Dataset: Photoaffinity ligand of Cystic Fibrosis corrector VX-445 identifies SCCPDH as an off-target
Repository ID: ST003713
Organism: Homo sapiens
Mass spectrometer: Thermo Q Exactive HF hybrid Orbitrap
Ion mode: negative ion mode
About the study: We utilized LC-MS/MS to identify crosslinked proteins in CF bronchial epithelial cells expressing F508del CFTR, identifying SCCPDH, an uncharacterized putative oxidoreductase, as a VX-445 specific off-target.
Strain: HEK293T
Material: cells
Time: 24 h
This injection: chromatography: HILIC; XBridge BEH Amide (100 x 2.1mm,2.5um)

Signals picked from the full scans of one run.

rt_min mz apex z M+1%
7.02 132.867 7.9e4 - -
7.02 291.007 4.2e4 - -
7.02 115.003 3.0e4 - -
7.02 289.068 2.9e4 - -
7.03 112.051 1.4e5 1 5
7.03 242.055 6.9e4 - -
7.03 373.125 5.0e4 - -
7.03 147.029 2.9e4 - -
7.03 337.045 4.2e4 - -
7.03 226.995 3.2e4 - -
7.03 368.161 3.0e4 - -
7.03 176.998 3.6e4 - -
7.03 373.010 3.2e4 - -
7.03 134.865 3.0e4 - -
7.03 249.019 2.7e4 - -
7.03 194.988 2.6e4 - -
7.04 134.894 2.6e4 - -
7.04 485.117 5.6e4 - -
7.04 317.007 4.0e4 - -
7.04 399.010 3.2e4 - -
7.04 128.035 3.0e4 - -
7.05 264.037 8.3e4 - -
7.05 299.016 2.9e4 - -
7.05 611.224 2.6e4 - -
7.05 220.988 4.7e4 - -
7.05 217.013 4.2e4 - -
7.05 597.111 4.0e4 - -
7.05 188.981 3.9e4 - -
7.05 130.992 3.7e4 - -
7.05 186.934 3.6e4 - -
7.05 334.998 3.2e4 - -
7.05 390.871 3.1e4 - -
7.05 378.020 3.1e4 - -
7.05 355.020 3.0e4 - -
7.06 202.997 1.1e5 - -
7.06 185.006 8.6e4 - -
7.06 235.003 6.6e4 - -
7.06 252.994 4.5e4 - -
7.06 285.001 4.2e4 - -
7.06 381.020 2.8e4 - -
7.06 173.980 2.8e4 - -
7.06 187.941 2.2e5 - -
7.06 232.932 9.5e4 1 17
7.06 267.010 4.9e4 - -
7.06 229.937 4.6e4 - -
7.06 191.019 4.6e4 - -
7.06 331.023 2.7e4 - -
7.06 431.016 2.6e4 - -
7.07 138.984 8.4e4 - -
7.07 475.191 3.0e4 - -
7.07 466.040 2.7e4 - -
7.07 360.072 9.2e4 1 14
7.07 178.884 7.7e4 - -
7.07 265.929 2.6e4 - -
7.07 193.907 9.8e4 - -
7.07 371.066 8.8e4 1 13
7.07 334.971 6.6e4 - -
7.07 472.064 5.5e4 - -
7.07 305.079 3.1e4 - -
7.08 320.063 2.3e5 1 14
7.08 210.910 1.9e5 - -
7.08 287.052 1.5e5 - -
7.08 190.951 7.1e4 - -
7.08 302.052 5.9e4 - -
7.08 497.173 4.3e4 - -
7.08 180.989 2.6e4 - -
7.08 251.913 7.9e4 - -
7.08 196.895 3.5e4 - -
7.08 483.059 3.3e4 - -
7.08 367.004 2.9e4 - -
7.09 356.953 8.6e4 - -
7.09 468.945 4.0e4 - -
7.09 208.962 2.6e4 - -
7.10 244.960 1.8e5 - -
7.10 378.935 5.4e4 - -
7.10 490.927 2.9e4 - -
7.11 312.948 3.4e4 - -
7.12 217.119 3.4e4 - -
7.14 178.972 8.5e4 - -
7.17 374.213 3.0e4 - -
7.18 373.210 1.8e5 - -
7.23 127.051 7.9e4 - -
7.23 171.946 2.7e4 - -
7.27 146.965 5.8e4 - -
7.27 347.075 4.1e4 - -
7.27 252.026 6.8e4 - -
7.27 374.094 5.6e4 - -
7.28 192.033 8.0e4 - -
7.28 368.999 2.6e4 - -
7.28 430.157 1.3e5 1 19
7.29 231.099 1.4e5 1 10
7.29 383.015 2.6e4 - -
7.29 171.077 2.6e4 - -
7.29 215.104 5.2e4 - -
7.30 178.006 2.7e4 - -
7.30 434.215 2.6e4 - -
7.30 203.028 2.1e5 - -
7.30 186.038 1.5e5 - -
7.31 332.032 5.0e4 - -
7.31 241.010 3.9e4 - -
7.32 203.028 2.1e5 1 5
7.32 409.079 5.3e4 - -
7.32 159.077 4.9e4 - -
7.32 299.016 3.0e4 - -
7.32 128.996 2.7e4 - -
7.32 478.075 2.7e4 - -
7.32 327.079 8.9e4 - -
7.32 72.009 7.6e4 - -
7.32 200.973 6.9e4 - -
7.32 410.087 5.3e4 - -
7.32 256.985 4.1e4 - -
7.32 230.043 4.0e4 - -
7.32 304.984 3.0e4 - -
7.32 325.998 3.0e4 - -
7.32 290.021 2.8e5 1 8
7.32 378.037 1.3e5 - -
7.32 237.109 1.2e5 1 12
7.32 304.079 1.0e5 - -
7.32 259.979 6.9e4 1 21
7.32 144.991 5.4e4 - -
7.32 240.021 5.1e4 - -
7.32 412.087 4.7e4 - -
7.32 323.014 3.4e4 - -
7.32 468.119 3.4e4 - -
7.32 275.065 3.4e4 - -
7.32 217.013 3.3e4 - -
7.32 155.975 2.7e4 - -
7.32 326.061 2.5e4 - -
7.32 553.128 2.5e4 - -
7.33 202.997 1.1e5 - -
7.33 245.095 8.2e4 - -
7.33 302.021 6.9e4 - -
7.33 119.047 6.4e4 - -
7.33 238.010 6.0e4 - -
7.33 185.006 4.5e4 - -
7.33 152.996 3.4e4 - -
7.33 351.009 3.2e4 - -
7.33 286.027 2.7e4 - -
7.33 349.013 2.7e4 - -
7.33 96.970 1.4e5 - -
7.33 92.996 1.0e5 - -
7.33 114.933 2.6e4 - -
7.34 173.093 2.5e5 1 9
7.34 400.132 6.6e4 - -
7.34 176.009 6.4e4 - -
7.34 216.028 3.7e4 - -
7.34 291.029 2.6e4 - -
7.34 327.005 4.7e4 - -
7.34 209.004 4.2e4 - -
7.35 337.035 3.7e4 - -
7.35 217.976 3.6e4 - -
7.35 339.035 2.6e4 - -
7.35 341.004 3.7e4 - -
7.36 177.033 3.0e4 - -
7.36 319.002 2.8e4 - -
7.37 173.093 2.1e5 - -
7.37 358.136 2.1e5 1 18
7.37 273.017 3.5e4 - -
7.37 161.064 3.1e4 - -
7.37 903.968 6.1e4 2 58
7.37 116.071 2.9e4 - -
7.38 100.933 1.5e5 - -
7.39 276.991 2.6e4 - -
7.39 203.103 4.7e4 - -
7.39 142.050 3.7e4 - -
7.39 239.077 6.2e4 - -
7.39 149.045 3.4e4 - -
7.40 903.466 6.4e4 - -
7.40 275.054 1.9e5 1 9
7.40 127.001 3.5e4 - -
7.41 186.038 1.8e5 - -
7.41 302.073 9.3e4 1 10
7.42 260.958 1.2e5 - -
7.42 105.019 6.0e4 - -
7.42 229.937 2.9e4 - -
7.42 243.099 2.2e5 1 10
7.43 232.932 6.6e4 - -
7.43 390.871 3.1e4 - -
7.43 135.029 2.0e5 - -
7.43 187.941 1.6e5 - -
7.43 94.995 5.0e4 - -
7.43 112.040 4.0e4 - -
7.43 317.007 3.2e4 - -
7.43 146.987 3.0e4 - -
7.43 147.029 2.7e4 - -
7.44 115.003 8.8e4 - -
7.44 220.988 3.7e4 - -
7.44 191.019 4.3e4 - -
7.44 190.018 3.8e4 - -
7.44 219.955 3.6e4 - -
7.44 130.050 2.8e4 - -
7.45 216.088 9.2e4 1 13
7.45 252.994 3.4e4 - -
7.45 321.050 9.2e4 1 13
7.45 285.001 3.4e4 - -
7.45 188.981 3.2e4 - -
7.45 347.075 3.0e4 - -
7.45 153.000 2.7e4 - -
7.46 235.003 4.7e4 - -
7.46 267.010 3.9e4 - -
7.46 134.894 3.1e4 - -
7.46 138.984 1.6e5 - -
7.46 303.055 1.3e5 1 15
7.46 128.035 2.8e4 - -
7.47 240.051 1.5e5 1 12
7.47 410.032 7.2e4 - -
7.47 374.094 3.0e4 - -
7.47 448.006 2.8e4 - -
7.47 462.004 2.6e4 - -
7.48 110.024 7.8e4 - -
7.48 364.027 4.6e4 - -
7.48 402.985 3.0e4 - -
7.48 372.974 4.0e4 - -
7.49 194.012 5.6e4 - -
7.49 343.048 5.8e4 - -
7.50 641.134 3.4e4 1 27
7.51 419.988 6.3e4 - -
7.51 663.116 5.7e4 - -
7.51 685.098 2.5e4 - -
7.53 440.022 3.1e4 - -
7.55 290.089 5.0e4 1 16
7.59 211.001 3.2e4 - -
7.60 229.083 3.1e4 - -
7.68 146.965 3.1e4 - -
7.71 455.103 4.0e4 1 16
7.71 377.086 9.5e4 1 13
7.72 387.115 2.6e5 1 14
7.72 341.109 7.7e4 1 13
7.72 379.083 3.2e4 - -
7.73 213.049 1.1e5 1 6
7.73 404.105 1.1e5 1 14
7.73 230.039 2.8e4 - -
7.73 181.028 2.5e4 - -
7.74 487.179 1.9e5 1 18
7.74 381.101 2.6e4 - -
7.74 164.038 3.5e4 - -
7.75 313.113 1.6e5 1 9
7.75 511.107 3.2e4 - -
7.75 265.021 3.2e4 - -
7.75 337.042 2.7e4 - -
7.75 135.029 1.5e5 1 5
7.75 291.131 5.5e4 - -
7.75 331.996 3.9e4 - -
7.75 96.970 2.8e5 - -
7.75 109.040 6.1e4 - -
7.76 78.959 1.3e5 - -
7.76 336.079 4.5e4 - -
7.76 101.072 3.3e4 - -
7.77 138.984 2.2e5 - -
7.77 488.163 1.7e5 - -
7.77 314.097 1.5e5 1 15
7.77 348.035 2.5e4 - -
7.78 346.034 3.7e4 - -
7.78 103.059 7.9e4 - -
7.78 359.045 3.7e4 - -
7.78 489.166 3.3e4 - -
7.78 292.115 2.5e4 - -
7.79 349.013 2.6e4 - -
7.79 185.006 4.3e4 - -
7.79 188.981 3.2e4 - -
7.80 78.959 2.3e5 - -
7.80 452.171 4.1e4 - -
7.80 267.010 3.8e4 - -
7.80 371.001 3.7e4 - -
7.80 285.001 3.2e4 - -
7.80 367.004 2.7e4 - -
7.81 129.038 2.3e5 1 14
7.81 100.933 1.3e5 - -
7.81 170.990 1.2e5 - -
7.81 191.019 9.5e4 - -
7.81 220.988 4.0e4 - -
7.81 369.000 5.5e4 - -
7.81 299.016 3.2e4 - -
7.81 331.055 2.6e4 - -
7.82 78.959 2.5e5 - -
7.82 337.063 2.3e5 - -
7.82 293.099 1.3e5 1 12
7.82 115.003 5.7e4 - -
7.82 244.023 5.1e4 - -
7.82 235.003 4.3e4 - -
7.82 351.014 2.7e4 - -
7.82 245.971 1.9e5 - -
7.82 147.042 1.1e5 - -
7.82 435.040 3.5e4 - -
7.82 134.017 4.0e4 - -
7.82 399.010 3.1e4 - -
7.82 218.992 2.5e4 - -
7.83 106.041 2.3e5 - -
7.83 94.995 7.5e4 - -
7.83 129.019 4.9e4 - -
7.83 153.000 3.5e4 - -
7.83 83.025 3.0e4 - -
7.83 266.005 8.0e4 - -
7.83 202.997 6.5e4 - -
7.83 420.199 4.8e4 - -
7.83 506.098 3.9e4 - -
7.83 317.007 3.3e4 - -
7.84 316.044 1.3e5 1 13
7.84 347.019 1.1e5 - -
7.84 316.084 8.0e4 - -
7.84 349.019 5.9e4 - -
7.84 331.046 4.9e4 - -
7.84 214.033 4.3e4 - -
7.84 484.116 4.0e4 - -
7.84 201.981 4.0e4 - -
7.84 343.995 3.1e4 - -
7.84 183.970 1.2e5 - -
7.84 338.026 1.0e5 1 14
7.84 286.974 9.7e4 - -
7.85 346.011 9.2e4 - -
7.85 168.027 7.3e4 - -
7.85 74.025 4.8e4 - -
7.85 338.067 3.7e4 - -
7.85 268.916 3.6e4 - -
7.85 515.046 3.3e4 - -
7.85 381.019 2.9e4 - -
7.85 287.987 2.7e4 - -
7.86 118.050 1.3e5 - -
7.86 202.997 5.9e4 - -
7.86 228.996 3.4e4 - -
7.86 152.996 2.6e4 - -
7.87 414.079 7.0e4 1 20
7.87 252.994 3.9e4 - -
7.88 437.023 3.1e4 - -
7.88 415.042 4.6e4 - -
7.89 116.928 1.8e5 - -
7.89 138.984 2.4e5 - -
7.89 344.969 3.1e4 - -
7.90 131.045 7.3e4 - -
7.91 91.030 2.6e4 - -
7.91 243.028 2.9e4 - -
7.92 168.990 2.2e5 - -
7.93 403.149 5.4e4 1 15
7.96 217.083 4.1e4 - -
7.96 242.080 2.8e5 1 8
7.96 135.029 1.6e5 1 5
7.97 113.035 5.0e4 - -
7.97 370.089 4.2e4 1 13
7.97 213.017 2.6e4 - -
7.98 199.033 3.0e4 - -
8.01 195.008 8.3e4 - -
8.10 383.115 7.2e4 - -
8.10 146.965 4.9e4 - -
8.12 131.082 1.5e5 - -
8.12 174.088 1.2e5 - -
8.14 224.078 2.8e4 - -
8.15 132.867 8.5e4 - -
8.15 134.864 4.6e4 - -
8.15 203.067 3.3e4 - -
8.17 136.862 2.5e4 - -
8.17 134.865 2.9e4 - -
8.18 238.994 6.3e4 - -
8.18 282.036 2.5e4 - -
8.19 365.002 3.5e4 - -
8.19 408.045 2.7e4 - -
8.19 78.959 1.5e5 - -
8.19 386.063 7.9e4 1 9
8.20 343.020 2.0e5 1 6
8.20 138.984 1.0e5 - -
8.20 270.932 5.5e4 1 11
8.21 500.073 4.8e4 1 17
8.23 106.041 1.1e5 - -
8.23 686.143 3.9e4 - -
8.23 521.133 1.7e5 1 17
8.25 112.985 1.8e5 - -
8.25 116.928 8.9e4 - -
8.25 299.016 2.9e4 - -
8.26 231.932 2.3e5 - -
8.26 306.069 1.0e5 - -
8.26 285.001 4.6e4 - -
8.26 252.994 4.0e4 - -
8.26 91.030 2.6e4 - -
8.27 480.086 3.4e4 - -
8.27 138.984 2.3e5 1 4
8.27 187.941 6.0e4 - -
8.27 228.996 3.0e4 - -
8.27 168.981 2.9e4 - -
8.28 203.067 1.3e5 - -
8.28 479.094 1.1e5 - -
8.28 202.997 6.4e4 - -
8.28 225.053 4.0e4 - -
8.28 920.247 3.3e4 - -
8.28 78.959 1.7e5 - -
8.28 447.004 4.6e4 - -
8.28 666.073 3.3e4 - -
8.28 331.022 2.6e4 - -
8.28 431.016 2.5e4 - -
8.29 272.089 2.3e5 1 12
8.29 635.144 1.2e5 1 24
8.29 128.996 2.9e4 - -
8.29 307.075 1.7e5 - -
8.29 76.521 1.2e5 - -
8.29 406.002 1.1e5 - -
8.29 476.075 7.0e4 1 24
8.29 76.521 6.1e4 - -
8.29 288.066 5.2e4 - -
8.29 185.006 3.5e4 - -
8.29 131.045 2.7e4 - -
8.30 115.003 7.2e4 - -
8.30 359.996 4.1e4 - -
